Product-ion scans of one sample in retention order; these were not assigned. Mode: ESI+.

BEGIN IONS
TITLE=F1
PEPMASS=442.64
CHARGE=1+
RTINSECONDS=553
393.54 100
425.60 85
407.57 76
375.52 62
365.52 57
333.46 56
361.49 52
407.61 51
347.49 51
315.44 43
393.58 41
375.55 41
287.41 38
425.64 35
END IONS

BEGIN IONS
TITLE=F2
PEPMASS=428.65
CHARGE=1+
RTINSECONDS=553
379.55 100
393.58 91
379.51 86
361.52 78
411.57 67
411.61 66
319.43 65
351.49 59
333.50 56
333.46 53
301.44 47
393.54 46
347.49 43
319.47 41
END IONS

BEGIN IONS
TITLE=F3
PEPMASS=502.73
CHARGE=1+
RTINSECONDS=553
453.63 100
435.60 90
467.65 64
421.57 61
407.57 60
375.52 55
393.54 50
435.63 49
467.69 48
361.49 48
403.54 45
454.63 43
425.60 42
453.66 40
END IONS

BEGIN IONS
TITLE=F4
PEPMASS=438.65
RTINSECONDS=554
421.60 100
389.55 83
403.58 64
343.49 58
329.46 57
361.52 54
371.52 42
438.65 38
311.44 35
347.49 34
301.44 32
315.47 32
407.57 32
283.41 29
END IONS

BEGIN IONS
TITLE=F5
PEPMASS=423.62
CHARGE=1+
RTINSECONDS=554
407.57 100
375.52 88
423.58 70
389.55 59
345.51 58
391.56 48
423.62 47
329.46 46
389.58 46
407.61 43
347.49 43
233.35 42
373.53 40
313.45 40
END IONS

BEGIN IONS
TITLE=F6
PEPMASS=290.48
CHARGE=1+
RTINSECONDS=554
241.38 100
195.33 58
177.30 50
223.35 48
183.28 47
205.33 40
153.28 27
149.28 19
255.41 18
111.15 15
290.50 14
159.27 12
231.33 11
290.46 11
END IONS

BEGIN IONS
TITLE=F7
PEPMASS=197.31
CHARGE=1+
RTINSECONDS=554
169.29 100
81.15 21
151.26 17
109.21 16
67.12 12
197.31 12
95.14 10
137.23 10
109.17 9
55.07 9
133.23 9
119.20 9
83.13 8
57.13 8
END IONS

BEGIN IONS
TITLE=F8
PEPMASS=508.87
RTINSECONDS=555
508.87 100
459.66 14
491.71 12
473.69 11
459.62 11
441.63 10
491.68 8
508.72 7
508.76 7
473.65 7
413.61 7
413.57 6
431.60 6
445.63 6
END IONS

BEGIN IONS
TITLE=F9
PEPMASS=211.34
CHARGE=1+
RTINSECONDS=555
137.23 100
151.26 36
211.43 32
179.28 30
133.23 28
161.26 14
81.15 12
105.17 11
95.14 10
91.14 10
119.20 9
211.34 8
55.07 7
109.21 7
END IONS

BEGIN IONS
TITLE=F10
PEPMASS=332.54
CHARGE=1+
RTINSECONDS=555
233.35 100
265.41 72
205.33 45
251.38 32
187.30 27
332.59 25
149.21 15
215.32 14
159.27 14
234.35 12
273.38 11
266.41 10
297.46 10
283.43 10
END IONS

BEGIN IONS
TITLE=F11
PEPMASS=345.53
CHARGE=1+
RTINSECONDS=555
262.41 100
296.46 81
279.44 30
184.30 24
297.43 19
212.37 17
269.41 17
287.41 16
167.25 16
251.41 15
202.33 14
272.43 14
297.47 13
251.38 13
END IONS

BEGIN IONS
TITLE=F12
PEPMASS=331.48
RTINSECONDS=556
233.35 100
265.41 82
331.57 67
205.33 47
331.48 45
149.21 36
271.40 34
187.30 33
331.52 32
251.38 30
215.32 25
299.43 24
189.28 22
253.37 22
END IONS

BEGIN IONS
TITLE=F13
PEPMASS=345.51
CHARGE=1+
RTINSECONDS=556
345.60 100
271.42 98
262.41 71
296.46 52
225.37 43
173.54 29
279.44 26
227.39 25
345.51 24
269.40 24
195.33 23
285.45 20
139.21 19
297.43 19
END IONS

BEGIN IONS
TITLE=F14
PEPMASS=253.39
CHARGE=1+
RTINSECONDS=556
207.34 100
235.37 92
189.32 61
111.15 57
217.34 55
171.29 55
221.34 54
151.23 44
119.20 37
253.39 36
105.17 36
193.31 32
133.23 30
147.26 28
END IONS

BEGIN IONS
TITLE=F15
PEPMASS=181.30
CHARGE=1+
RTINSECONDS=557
181.30 100
135.25 31
163.27 22
107.19 21
121.22 13
93.16 11
95.18 9
145.25 9
139.21 5
81.15 5
121.18 3
79.13 3
119.20 3
69.14 3
END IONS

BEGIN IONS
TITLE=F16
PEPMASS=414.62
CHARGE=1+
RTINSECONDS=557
367.50 100
339.48 69
335.44 61
307.42 59
349.51 55
367.54 52
289.39 52
321.45 48
349.47 48
399.56 46
275.36 43
381.57 40
381.53 40
279.40 39
END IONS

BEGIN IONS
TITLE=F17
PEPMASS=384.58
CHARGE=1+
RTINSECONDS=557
337.46 100
309.44 68
277.38 66
291.41 57
369.52 53
319.47 52
231.33 48
337.50 48
249.36 47
259.35 44
305.40 43
258.43 41
351.53 40
319.43 38
END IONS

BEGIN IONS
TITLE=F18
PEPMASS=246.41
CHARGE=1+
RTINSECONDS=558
215.34 100
133.23 45
151.26 24
179.28 15
161.26 12
229.37 11
109.21 9
91.14 9
197.31 6
107.19 5
211.34 4
67.12 4
105.17 4
81.15 3
END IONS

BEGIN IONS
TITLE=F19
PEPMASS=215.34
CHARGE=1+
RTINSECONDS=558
133.23 100
215.34 71
151.26 52
109.21 32
91.14 30
161.26 25
197.31 21
105.17 19
67.12 19
107.19 17
81.15 12
179.28 10
143.23 8
93.16 7
END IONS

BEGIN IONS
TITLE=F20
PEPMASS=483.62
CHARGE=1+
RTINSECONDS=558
483.62 100
435.60 72
449.63 44
467.65 41
417.57 38
389.55 34
417.60 33
357.49 32
375.52 29
403.54 29
407.57 29
435.63 27
449.66 23
329.46 21
END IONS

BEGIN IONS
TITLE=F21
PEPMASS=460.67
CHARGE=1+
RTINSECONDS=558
411.57 100
393.54 59
379.51 57
351.49 51
333.46 50
365.52 48
361.49 39
425.60 38
319.43 29
301.41 29
273.38 28
291.41 25
383.55 25
305.44 24
END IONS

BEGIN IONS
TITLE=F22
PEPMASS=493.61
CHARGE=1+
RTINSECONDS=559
493.62 100
493.69 45
493.66 26
89.13 19
459.66 16
93.16 15
119.20 15
105.17 14
157.26 14
211.36 13
143.23 13
445.63 13
117.19 13
85.15 12
END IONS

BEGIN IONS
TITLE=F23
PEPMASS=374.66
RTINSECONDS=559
187.32 100
155.26 75
173.29 54
325.45 47
297.43 41
246.41 38
265.37 34
142.26 30
205.29 28
279.40 25
109.21 25
307.46 24
315.47 24
247.34 23
END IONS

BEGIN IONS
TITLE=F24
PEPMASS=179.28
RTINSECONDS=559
133.23 100
161.26 93
179.28 86
91.14 56
105.17 43
151.26 33
119.20 33
143.23 27
67.12 25
95.14 17
81.15 14
79.13 13
117.19 12
93.16 10
END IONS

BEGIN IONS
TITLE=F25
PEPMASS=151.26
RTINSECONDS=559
151.26 100
67.12 43
133.23 40
107.19 34
105.17 32
81.15 31
123.20 26
91.14 26
79.13 25
87.09 22
93.16 17
109.17 16
151.23 15
95.14 14
END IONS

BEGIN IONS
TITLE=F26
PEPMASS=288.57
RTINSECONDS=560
288.58 100
106.19 23
57.13 16
229.35 9
71.16 9
88.16 8
81.15 6
215.32 6
229.31 6
119.20 5
133.23 5
173.27 5
201.29 5
257.37 5
END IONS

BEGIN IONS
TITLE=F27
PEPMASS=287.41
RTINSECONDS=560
287.41 100
287.45 72
227.33 38
81.15 38
177.27 25
259.39 25
171.29 24
227.37 22
195.30 22
95.18 21
107.19 21
255.38 21
199.31 20
119.20 19
END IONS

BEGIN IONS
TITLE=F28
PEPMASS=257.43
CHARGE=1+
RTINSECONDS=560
225.37 100
95.18 15
147.26 13
173.54 10
183.32 10
221.37 10
81.15 10
165.29 9
197.35 9
193.28 9
119.20 8
165.25 8
109.21 8
121.22 8
END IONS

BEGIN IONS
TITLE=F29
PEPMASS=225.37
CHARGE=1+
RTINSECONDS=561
225.37 100
165.29 31
95.18 27
149.24 27
193.31 26
225.39 20
147.26 20
81.15 19
105.17 15
207.36 14
183.32 14
123.20 14
197.35 14
119.20 12
END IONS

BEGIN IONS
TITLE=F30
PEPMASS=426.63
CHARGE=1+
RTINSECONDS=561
377.53 100
409.59 87
391.56 65
331.48 53
317.45 52
349.51 52
359.50 51
299.42 39
345.48 33
271.40 31
395.56 31
101.16 30
363.54 30
289.43 28
END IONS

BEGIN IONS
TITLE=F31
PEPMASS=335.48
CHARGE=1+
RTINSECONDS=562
235.33 100
193.28 79
305.44 51
245.36 46
259.39 45
217.34 40
277.42 38
217.30 37
267.39 35
199.31 33
203.27 29
319.47 29
175.25 28
189.28 27
END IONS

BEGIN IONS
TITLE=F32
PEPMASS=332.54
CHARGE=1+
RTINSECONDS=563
265.41 100
233.35 68
205.33 38
149.21 19
251.38 17
266.41 12
332.59 10
187.30 9
234.35 8
215.32 8
332.62 8
297.46 8
169.27 7
125.18 5
END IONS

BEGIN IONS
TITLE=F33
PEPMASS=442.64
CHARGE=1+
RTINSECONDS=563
395.56 100
377.53 62
409.59 58
244.40 51
395.53 48
335.48 44
349.51 44
317.45 44
363.50 40
367.54 36
427.62 36
367.50 32
303.42 30
345.48 27
END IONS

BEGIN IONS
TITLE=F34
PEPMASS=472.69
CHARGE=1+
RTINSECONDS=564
407.57 100
425.60 98
393.54 64
347.49 62
439.63 57
379.55 56
375.52 54
365.52 47
425.57 43
287.41 38
365.49 38
315.44 37
333.46 36
329.46 32
END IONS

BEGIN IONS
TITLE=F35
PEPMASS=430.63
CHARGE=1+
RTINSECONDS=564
383.51 100
383.55 87
305.44 77
365.52 75
323.47 66
351.49 65
323.43 61
401.56 59
355.53 55
337.50 54
397.58 52
341.50 52
291.41 51
355.49 49
END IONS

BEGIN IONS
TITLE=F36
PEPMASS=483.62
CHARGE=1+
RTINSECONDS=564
483.62 100
435.60 31
467.65 20
449.63 18
417.57 14
389.55 14
121.22 14
93.16 13
289.50 11
403.54 11
375.52 11
449.66 11
357.49 11
417.60 11
END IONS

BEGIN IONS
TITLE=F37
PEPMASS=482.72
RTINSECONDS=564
433.62 100
447.64 82
465.67 79
289.50 67
433.58 61
121.22 60
415.59 60
401.56 53
81.15 52
373.53 51
387.56 50
355.51 49
93.16 47
405.56 46
END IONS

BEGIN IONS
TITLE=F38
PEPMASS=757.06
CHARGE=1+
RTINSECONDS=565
173.54 100
757.14 14
724.99 13
607.92 12
167.24 12
708.93 12
757.03 12
151.23 12
155.22 12
149.24 11
153.21 11
107.19 11
707.94 11
429.54 11
END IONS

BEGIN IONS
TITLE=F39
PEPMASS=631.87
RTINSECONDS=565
632.08 100
173.55 27
631.86 19
614.05 17
631.90 15
583.78 11
505.67 10
597.81 10
579.81 9
632.02 9
565.79 9
596.02 9
565.75 9
596.83 8
END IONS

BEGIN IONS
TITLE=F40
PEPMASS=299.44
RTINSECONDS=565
249.40 100
240.47 91
173.54 75
207.31 65
189.28 59
231.37 55
161.26 55
235.33 46
107.19 43
221.37 43
267.42 41
119.20 40
221.34 39
299.46 37
END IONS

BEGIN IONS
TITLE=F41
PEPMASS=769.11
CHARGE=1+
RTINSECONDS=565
173.55 100
173.54 29
734.04 22
769.20 19
713.63 15
321.79 12
197.31 12
665.91 12
504.70 12
507.54 12
167.24 12
438.91 11
189.28 11
484.93 11
END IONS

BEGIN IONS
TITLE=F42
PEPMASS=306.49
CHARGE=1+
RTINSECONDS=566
165.25 100
229.37 76
179.28 73
189.30 60
225.34 60
147.23 45
119.20 42
193.28 40
211.31 39
257.39 27
137.23 25
197.31 20
83.17 19
306.55 15
END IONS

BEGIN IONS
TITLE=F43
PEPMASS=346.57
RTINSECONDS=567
261.41 100
293.47 76
279.44 42
176.25 41
251.41 38
194.28 33
346.55 33
287.41 28
346.62 26
199.28 24
329.50 23
298.50 21
173.54 21
227.33 20
END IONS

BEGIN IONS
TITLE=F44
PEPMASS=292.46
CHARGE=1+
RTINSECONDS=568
151.23 100
183.28 37
261.39 33
243.36 31
123.20 30
215.34 20
292.52 18
173.54 16
233.35 15
292.55 14
105.17 12
261.41 12
211.31 11
215.32 8
END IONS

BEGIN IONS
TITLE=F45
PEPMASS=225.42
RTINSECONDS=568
147.26 100
193.31 88
165.25 71
225.42 65
180.35 65
118.10 64
175.29 52
119.20 43
105.17 42
165.29 40
81.15 35
225.37 34
193.28 33
100.21 31
END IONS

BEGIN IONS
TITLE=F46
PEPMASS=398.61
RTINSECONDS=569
349.51 100
349.47 88
381.57 77
321.45 72
289.39 70
381.53 67
363.54 59
289.43 55
303.46 52
317.42 48
331.48 47
261.37 46
303.42 45
321.49 42
END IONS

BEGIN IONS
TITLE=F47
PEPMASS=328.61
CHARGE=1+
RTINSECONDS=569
214.39 100
114.24 90
100.21 88
128.27 61
182.33 37
328.61 23
251.38 20
261.41 15
279.40 13
219.32 13
233.35 9
215.40 8
293.47 8
191.30 8
END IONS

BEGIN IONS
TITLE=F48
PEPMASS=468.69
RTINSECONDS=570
419.59 100
451.64 83
433.62 58
401.56 55
359.50 51
373.53 48
391.56 46
433.65 46
405.56 41
341.48 38
437.61 36
401.59 35
419.62 35
387.53 35
END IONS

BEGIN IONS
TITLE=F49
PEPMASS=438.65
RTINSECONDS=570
389.55 100
421.60 98
403.57 57
361.52 51
343.49 49
371.52 40
329.46 39
301.44 36
403.61 35
407.57 35
347.49 34
311.44 32
438.65 31
375.55 30
END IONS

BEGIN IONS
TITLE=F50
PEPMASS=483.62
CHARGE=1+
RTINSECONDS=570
483.62 100
89.13 19
93.16 17
435.60 14
289.50 14
147.26 11
119.20 11
467.65 11
141.21 11
133.23 10
81.15 9
95.18 9
105.17 8
449.63 8
END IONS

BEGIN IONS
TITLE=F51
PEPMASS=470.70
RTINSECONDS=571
421.60 100
421.57 88
403.57 84
435.63 69
453.66 58
375.55 53
361.49 48
343.49 47
453.63 45
389.55 43
393.58 41
393.54 37
371.52 37
361.52 37
END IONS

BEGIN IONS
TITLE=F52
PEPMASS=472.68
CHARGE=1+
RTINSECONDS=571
423.58 100
405.56 48
455.64 45
437.61 43
391.53 42
363.50 41
345.48 40
377.53 39
437.65 36
405.59 35
423.62 34
395.56 28
424.59 27
317.45 26
END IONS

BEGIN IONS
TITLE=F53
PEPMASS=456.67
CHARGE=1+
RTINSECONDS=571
407.57 100
389.55 69
439.63 67
421.60 59
379.55 52
361.52 48
375.52 45
347.49 44
329.46 39
315.44 35
365.52 35
301.44 32
287.41 32
421.64 32
END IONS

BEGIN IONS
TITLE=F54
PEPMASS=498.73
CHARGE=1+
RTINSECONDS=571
449.63 100
463.66 65
431.60 62
481.68 55
403.58 54
389.55 51
421.60 46
463.69 42
431.63 41
371.52 41
417.57 41
450.63 40
357.49 35
399.54 35
END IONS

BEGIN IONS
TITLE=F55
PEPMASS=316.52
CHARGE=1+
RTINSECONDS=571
221.37 100
267.42 62
249.40 44
203.34 33
81.15 21
187.33 19
231.37 19
185.32 18
299.48 18
121.22 17
119.20 16
139.21 16
205.36 15
67.12 15
END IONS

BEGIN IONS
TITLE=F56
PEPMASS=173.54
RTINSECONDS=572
59.11 100
57.13 34
173.30 23
131.22 19
173.27 12
145.24 10
117.19 7
173.54 6
173.23 6
109.21 5
145.21 4
105.17 4
91.14 4
END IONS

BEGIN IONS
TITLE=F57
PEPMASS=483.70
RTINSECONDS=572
483.62 100
435.60 39
467.65 27
449.63 25
417.57 21
89.13 21
93.16 20
417.60 19
449.66 19
435.63 18
389.54 18
289.50 18
375.52 17
407.57 16
END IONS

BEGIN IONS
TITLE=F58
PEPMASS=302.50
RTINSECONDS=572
241.47 100
240.47 20
193.31 17
302.59 15
253.39 9
167.24 8
107.19 6
243.34 6
235.37 6
207.34 5
243.38 5
137.23 5
193.28 5
95.18 5
END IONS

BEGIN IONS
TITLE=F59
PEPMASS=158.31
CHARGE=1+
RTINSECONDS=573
158.31 100
102.19 38
57.13 24
158.25 1
END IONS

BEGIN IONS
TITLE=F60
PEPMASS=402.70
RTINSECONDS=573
402.70 100
353.51 14
275.40 10
335.48 9
321.45 8
307.46 7
293.43 7
317.49 6
325.49 6
367.54 6
215.32 6
247.38 5
303.42 5
233.35 5
END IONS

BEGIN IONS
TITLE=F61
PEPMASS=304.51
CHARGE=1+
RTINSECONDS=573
173.30 100
191.33 97
223.39 78
304.53 33
209.36 28
245.36 26
81.15 25
304.57 24
237.38 24
95.18 23
107.19 22
219.36 19
269.44 19
177.27 17
END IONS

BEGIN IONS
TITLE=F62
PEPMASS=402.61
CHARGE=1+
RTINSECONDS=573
402.70 100
353.51 20
335.48 13
275.40 12
321.45 11
293.43 10
367.54 9
307.46 9
353.47 8
325.49 8
247.38 8
261.37 8
385.57 7
215.32 6
END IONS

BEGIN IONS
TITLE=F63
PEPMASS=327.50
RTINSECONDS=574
128.27 100
200.36 27
277.42 18
235.33 18
217.34 17
267.39 16
279.40 16
207.31 16
235.37 16
125.22 15
161.26 14
107.19 14
205.33 14
175.25 14
END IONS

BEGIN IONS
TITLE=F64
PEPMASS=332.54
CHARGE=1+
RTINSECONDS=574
332.65 100
251.38 89
111.15 40
233.35 36
205.33 33
265.41 25
332.59 24
223.35 23
187.30 22
88.16 22
215.32 17
123.20 15
149.21 15
283.43 13
END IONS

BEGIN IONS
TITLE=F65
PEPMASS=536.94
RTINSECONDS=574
536.94 100
487.68 12
536.75 9
519.74 9
501.71 8
427.60 7
441.63 6
469.65 6
501.75 6
469.69 6
519.77 6
381.55 5
459.66 5
487.72 5
END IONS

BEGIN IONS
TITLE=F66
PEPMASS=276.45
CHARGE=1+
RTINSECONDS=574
167.27 100
227.35 45
195.29 43
213.32 37
149.24 20
121.22 12
139.25 12
177.27 8
181.30 7
131.22 7
107.19 6
111.15 4
95.18 4
209.32 4
END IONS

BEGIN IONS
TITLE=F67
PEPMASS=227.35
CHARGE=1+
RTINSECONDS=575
167.27 100
139.25 31
121.22 22
149.24 20
195.30 15
55.07 12
111.15 11
93.16 10
213.32 9
107.19 9
83.13 9
97.16 8
79.13 8
177.27 7
END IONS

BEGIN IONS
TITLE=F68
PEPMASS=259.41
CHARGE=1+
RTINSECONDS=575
167.27 100
195.30 31
149.24 24
139.25 20
213.32 19
121.22 16
107.19 10
131.22 8
177.27 8
111.15 7
227.35 6
181.30 5
95.18 5
93.16 5
END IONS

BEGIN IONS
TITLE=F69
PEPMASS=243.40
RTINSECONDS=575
193.31 100
147.26 81
175.29 69
229.37 36
165.29 30
157.26 29
81.15 21
119.20 19
133.23 18
225.37 16
91.14 15
105.17 14
97.16 11
109.17 10
END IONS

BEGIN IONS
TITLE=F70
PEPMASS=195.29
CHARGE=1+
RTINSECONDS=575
167.27 100
139.25 66
195.30 64
107.19 61
55.07 59
93.16 56
111.15 55
83.13 53
121.22 53
149.24 47
79.13 45
97.16 42
67.12 29
135.25 28
END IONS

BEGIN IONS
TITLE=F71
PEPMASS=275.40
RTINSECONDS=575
167.27 100
275.55 49
195.30 49
227.35 37
213.32 29
215.32 27
149.24 23
275.40 23
275.47 20
275.44 18
226.38 14
121.22 14
173.27 12
107.19 12
END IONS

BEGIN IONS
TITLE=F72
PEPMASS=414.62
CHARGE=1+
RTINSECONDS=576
365.52 100
397.58 56
319.47 56
347.49 55
379.55 53
287.41 50
305.44 44
333.46 43
337.50 43
259.39 32
245.36 32
323.47 29
365.49 27
301.44 25
END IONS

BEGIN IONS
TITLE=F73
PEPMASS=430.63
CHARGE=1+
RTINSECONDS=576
381.53 100
321.45 59
349.47 45
353.51 45
335.48 45
303.42 45
363.50 41
413.59 41
395.56 37
261.37 32
293.43 30
339.48 30
381.57 29
289.39 29
END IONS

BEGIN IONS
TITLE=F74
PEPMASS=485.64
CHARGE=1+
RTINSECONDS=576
485.64 100
437.61 22
277.49 19
95.18 19
291.52 17
121.22 16
419.59 12
451.64 12
81.15 11
93.16 10
405.56 10
107.19 10
147.26 10
71.16 9
END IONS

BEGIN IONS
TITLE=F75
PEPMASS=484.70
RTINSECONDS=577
277.49 100
291.52 86
435.60 83
435.63 63
95.18 61
121.22 56
107.19 48
147.26 43
417.60 43
467.65 43
449.66 41
449.63 41
81.15 40
93.16 37
END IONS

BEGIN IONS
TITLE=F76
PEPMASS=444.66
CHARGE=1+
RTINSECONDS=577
395.56 100
377.53 61
335.48 46
427.62 46
349.51 44
317.45 43
409.59 42
363.50 42
367.54 42
395.53 38
303.42 33
353.51 31
289.43 30
345.48 29
END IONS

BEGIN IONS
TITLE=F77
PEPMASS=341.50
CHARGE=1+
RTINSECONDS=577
142.26 100
293.43 73
228.39 71
196.33 53
125.22 50
99.18 49
71.16 47
99.14 45
225.37 39
243.34 39
307.53 38
193.31 35
173.54 35
233.35 34
END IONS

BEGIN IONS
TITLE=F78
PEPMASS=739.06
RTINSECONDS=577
288.58 100
173.54 40
142.30 23
289.58 20
328.61 15
173.55 15
244.51 12
722.06 7
639.88 7
233.35 6
739.07 6
247.38 6
106.19 6
586.38 6
END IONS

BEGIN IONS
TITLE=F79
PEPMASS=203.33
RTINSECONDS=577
83.17 100
55.11 53
111.19 47
189.30 45
69.14 26
157.24 23
139.21 21
143.25 13
203.31 11
171.27 10
55.07 6
203.27 6
203.34 5
93.16 5
END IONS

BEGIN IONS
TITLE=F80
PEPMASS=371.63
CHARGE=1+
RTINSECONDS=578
371.63 100
157.26 36
323.47 35
163.27 33
121.22 24
279.40 23
109.21 22
261.37 20
243.38 18
339.48 18
219.32 17
355.53 17
277.42 17
293.43 16
END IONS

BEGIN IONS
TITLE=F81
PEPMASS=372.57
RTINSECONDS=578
323.47 100
372.63 61
263.39 52
295.45 49
341.42 49
355.45 46
305.48 42
355.53 42
305.44 41
245.36 38
249.36 38
203.31 38
291.41 37
277.42 34
END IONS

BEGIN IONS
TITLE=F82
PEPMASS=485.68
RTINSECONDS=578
485.64 100
437.61 58
419.59 43
451.64 37
437.58 34
469.67 33
391.56 33
405.56 31
359.50 31
377.53 27
95.18 26
409.59 22
436.60 21
277.49 21
END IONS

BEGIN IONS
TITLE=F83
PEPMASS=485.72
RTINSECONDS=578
485.64 100
437.61 94
451.64 49
419.58 47
469.67 41
405.56 39
437.58 36
359.50 31
391.56 31
377.53 29
409.59 28
345.47 24
469.63 24
95.18 23
END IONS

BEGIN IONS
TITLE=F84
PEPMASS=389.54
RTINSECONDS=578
323.54 100
389.54 75
341.50 60
389.58 53
109.17 42
291.48 37
281.42 36
357.52 34
81.15 33
389.67 33
173.54 33
269.42 33
329.46 31
97.16 31
END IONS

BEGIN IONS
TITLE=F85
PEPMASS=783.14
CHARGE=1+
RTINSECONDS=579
288.58 100
186.33 31
244.51 28
328.61 18
289.58 15
783.25 12
142.30 11
342.60 10
173.54 9
783.15 7
766.10 7
749.02 6
213.30 6
161.26 6
END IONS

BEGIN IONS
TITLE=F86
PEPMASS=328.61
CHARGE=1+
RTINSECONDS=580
186.33 100
142.30 33
154.28 30
328.61 9
187.34 7
109.21 7
170.25 6
69.14 4
144.21 3
137.23 3
END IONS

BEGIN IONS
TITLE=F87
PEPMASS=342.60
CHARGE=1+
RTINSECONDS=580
142.26 100
228.39 69
99.18 68
196.33 63
293.43 63
71.16 52
125.22 41
307.53 39
342.60 39
193.31 35
233.35 34
265.41 32
275.40 32
107.19 32
END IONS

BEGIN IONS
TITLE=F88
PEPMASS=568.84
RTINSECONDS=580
568.99 100
550.96 18
173.54 14
519.70 12
501.71 8
501.67 8
473.69 8
469.65 7
441.59 7
551.76 7
520.74 7
533.73 7
473.65 7
533.77 6
END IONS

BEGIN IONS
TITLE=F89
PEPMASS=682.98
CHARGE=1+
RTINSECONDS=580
683.13 100
244.51 29
288.58 19
665.10 10
167.24 8
155.26 8
245.51 7
683.06 6
666.11 6
95.18 6
587.80 5
261.41 5
161.26 5
191.30 5
END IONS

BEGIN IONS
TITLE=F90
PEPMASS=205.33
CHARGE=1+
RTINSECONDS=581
205.33 100
149.21 79
145.24 74
85.11 60
131.22 42
173.54 37
173.55 36
117.19 35
177.27 31
205.29 27
187.30 27
159.27 27
177.30 23
145.21 20
END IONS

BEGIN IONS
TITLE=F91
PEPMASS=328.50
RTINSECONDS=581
186.33 100
154.28 29
142.30 24
170.25 16
144.21 11
328.61 9
109.21 6
84.13 4
328.65 4
142.23 3
69.14 3
END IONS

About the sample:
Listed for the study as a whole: Synechococcus, environmental samples
Instrument: Orbitrap ID-X
Extract: PPL solid-phase extraction
Method: Orbitrap ID-X, positive mode, MS2
Study: DOM Interlab-LCMS 2021 - lab13
Keywords: DOM, Interlab study
Repository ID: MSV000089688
